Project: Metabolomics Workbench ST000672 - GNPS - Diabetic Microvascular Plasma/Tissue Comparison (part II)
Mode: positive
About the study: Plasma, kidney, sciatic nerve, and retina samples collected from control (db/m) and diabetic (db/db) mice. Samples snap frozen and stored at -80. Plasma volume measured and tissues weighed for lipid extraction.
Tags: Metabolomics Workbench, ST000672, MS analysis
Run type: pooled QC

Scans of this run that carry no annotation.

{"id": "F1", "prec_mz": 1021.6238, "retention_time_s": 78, "peakList": [
  {"peak_mz": 184.0733, "i": 3.2},
  {"peak_mz": 502.3380, "i": 3.3},
  {"peak_mz": 520.3389, "i": 100.0},
  {"peak_mz": 542.3163, "i": 3.4},
  {"peak_mz": 543.3183, "i": 5.9},
  {"peak_mz": 544.3383, "i": 43.8},
  {"peak_mz": 1021.6218, "i": 73.3}
]}

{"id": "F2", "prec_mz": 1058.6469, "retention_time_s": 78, "peakList": [
  {"peak_mz": 507.2450, "i": 1.4},
  {"peak_mz": 520.3360, "i": 14.1},
  {"peak_mz": 539.3125, "i": 1.3},
  {"peak_mz": 542.3237, "i": 9.8},
  {"peak_mz": 543.3293, "i": 1.6},
  {"peak_mz": 544.3398, "i": 1.5},
  {"peak_mz": 545.3494, "i": 2.4},
  {"peak_mz": 546.3365, "i": 1.2},
  {"peak_mz": 566.3224, "i": 8.2},
  {"peak_mz": 567.3395, "i": 2.3},
  {"peak_mz": 798.9823, "i": 3.0},
  {"peak_mz": 1039.6490, "i": 1.4},
  {"peak_mz": 1039.6782, "i": 4.4},
  {"peak_mz": 1058.6432, "i": 100.0}
]}

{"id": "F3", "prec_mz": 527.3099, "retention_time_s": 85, "peakList": [
  {"peak_mz": 59.0635, "i": 6.2},
  {"peak_mz": 104.1075, "i": 4.8},
  {"peak_mz": 162.9479, "i": 2.1},
  {"peak_mz": 184.0746, "i": 2.5},
  {"peak_mz": 240.0975, "i": 3.9},
  {"peak_mz": 319.1958, "i": 1.9},
  {"peak_mz": 431.1819, "i": 2.0},
  {"peak_mz": 455.1888, "i": 2.7},
  {"peak_mz": 467.2707, "i": 2.1},
  {"peak_mz": 468.2790, "i": 9.2},
  {"peak_mz": 478.3325, "i": 2.3},
  {"peak_mz": 496.3378, "i": 2.0},
  {"peak_mz": 497.7669, "i": 2.6},
  {"peak_mz": 527.3131, "i": 100.0}
]}

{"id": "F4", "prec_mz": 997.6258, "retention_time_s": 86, "peakList": [
  {"peak_mz": 184.0733, "i": 6.3},
  {"peak_mz": 443.2714, "i": 3.0},
  {"peak_mz": 496.3401, "i": 55.2},
  {"peak_mz": 502.3217, "i": 2.6},
  {"peak_mz": 502.3444, "i": 10.1},
  {"peak_mz": 502.3699, "i": 4.1},
  {"peak_mz": 518.3183, "i": 4.8},
  {"peak_mz": 519.3310, "i": 8.2},
  {"peak_mz": 520.3382, "i": 100.0},
  {"peak_mz": 542.3183, "i": 5.3},
  {"peak_mz": 543.3278, "i": 4.2},
  {"peak_mz": 763.4818, "i": 3.3}
]}

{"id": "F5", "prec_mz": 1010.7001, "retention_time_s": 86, "peakList": [
  {"peak_mz": 483.2467, "i": 7.4},
  {"peak_mz": 518.3217, "i": 22.5},
  {"peak_mz": 542.3218, "i": 100.0},
  {"peak_mz": 1010.6946, "i": 52.0}
]}

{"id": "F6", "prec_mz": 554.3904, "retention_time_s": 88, "peakList": [
  {"peak_mz": 184.0738, "i": 33.5},
  {"peak_mz": 478.3288, "i": 6.1},
  {"peak_mz": 496.3412, "i": 100.0},
  {"peak_mz": 554.3935, "i": 14.4}
]}

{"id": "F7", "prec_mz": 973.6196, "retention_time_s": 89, "peakList": [
  {"peak_mz": 184.0716, "i": 12.2},
  {"peak_mz": 459.2523, "i": 7.2},
  {"peak_mz": 478.3316, "i": 4.5},
  {"peak_mz": 494.7852, "i": 2.3},
  {"peak_mz": 495.3128, "i": 2.3},
  {"peak_mz": 496.3412, "i": 100.0},
  {"peak_mz": 497.3525, "i": 7.8},
  {"peak_mz": 518.3228, "i": 16.2},
  {"peak_mz": 519.3228, "i": 8.7},
  {"peak_mz": 519.3572, "i": 3.8},
  {"peak_mz": 527.3459, "i": 2.4},
  {"peak_mz": 534.2886, "i": 3.0},
  {"peak_mz": 535.3184, "i": 3.6},
  {"peak_mz": 973.6269, "i": 61.9}
]}

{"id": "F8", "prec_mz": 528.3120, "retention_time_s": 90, "peakList": [
  {"peak_mz": 59.0654, "i": 1.1},
  {"peak_mz": 184.0760, "i": 2.1},
  {"peak_mz": 279.2306, "i": 2.1},
  {"peak_mz": 313.2532, "i": 2.3},
  {"peak_mz": 339.2842, "i": 1.2},
  {"peak_mz": 356.2943, "i": 2.3},
  {"peak_mz": 387.2881, "i": 25.8},
  {"peak_mz": 447.3885, "i": 1.4},
  {"peak_mz": 469.2809, "i": 1.4},
  {"peak_mz": 493.3940, "i": 4.6},
  {"peak_mz": 510.3003, "i": 12.0},
  {"peak_mz": 511.3198, "i": 1.3},
  {"peak_mz": 511.3993, "i": 4.3},
  {"peak_mz": 528.3109, "i": 100.0}
]}

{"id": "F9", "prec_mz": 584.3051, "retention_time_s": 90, "peakList": [
  {"peak_mz": 104.1074, "i": 3.9},
  {"peak_mz": 184.0740, "i": 16.9},
  {"peak_mz": 185.0749, "i": 4.0},
  {"peak_mz": 421.2292, "i": 4.6},
  {"peak_mz": 478.3293, "i": 2.1},
  {"peak_mz": 479.3367, "i": 5.5},
  {"peak_mz": 496.3397, "i": 23.4},
  {"peak_mz": 497.3419, "i": 100.0},
  {"peak_mz": 524.3318, "i": 2.2},
  {"peak_mz": 525.2354, "i": 11.7},
  {"peak_mz": 531.4387, "i": 2.4},
  {"peak_mz": 549.4495, "i": 9.2},
  {"peak_mz": 567.4597, "i": 3.2},
  {"peak_mz": 584.3105, "i": 70.0}
]}

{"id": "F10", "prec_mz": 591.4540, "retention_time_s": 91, "peakList": [
  {"peak_mz": 401.3406, "i": 3.8},
  {"peak_mz": 459.3507, "i": 5.0},
  {"peak_mz": 461.3448, "i": 4.5},
  {"peak_mz": 471.3235, "i": 3.4},
  {"peak_mz": 531.2435, "i": 3.7},
  {"peak_mz": 531.3436, "i": 9.8},
  {"peak_mz": 532.2391, "i": 6.7},
  {"peak_mz": 546.3644, "i": 6.5},
  {"peak_mz": 555.4391, "i": 22.0},
  {"peak_mz": 556.4510, "i": 3.9},
  {"peak_mz": 573.4492, "i": 30.7},
  {"peak_mz": 574.3987, "i": 17.4},
  {"peak_mz": 574.4478, "i": 3.8},
  {"peak_mz": 591.4531, "i": 100.0}
]}

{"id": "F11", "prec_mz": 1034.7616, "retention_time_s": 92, "peakList": [
  {"peak_mz": 184.0736, "i": 2.1},
  {"peak_mz": 478.3245, "i": 2.5},
  {"peak_mz": 496.3382, "i": 100.0},
  {"peak_mz": 518.3224, "i": 13.2},
  {"peak_mz": 1034.7606, "i": 5.1}
]}

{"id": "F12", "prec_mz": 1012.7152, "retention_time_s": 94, "peakList": [
  {"peak_mz": 104.1069, "i": 5.8},
  {"peak_mz": 459.2485, "i": 7.2},
  {"peak_mz": 496.3381, "i": 53.9},
  {"peak_mz": 510.3586, "i": 7.6},
  {"peak_mz": 518.3209, "i": 100.0},
  {"peak_mz": 519.3195, "i": 4.7},
  {"peak_mz": 520.3246, "i": 5.4},
  {"peak_mz": 544.3284, "i": 14.0},
  {"peak_mz": 764.4787, "i": 9.2},
  {"peak_mz": 764.9793, "i": 9.4},
  {"peak_mz": 928.5289, "i": 12.2},
  {"peak_mz": 991.6714, "i": 30.0},
  {"peak_mz": 993.6969, "i": 5.1},
  {"peak_mz": 1011.1257, "i": 9.3}
]}
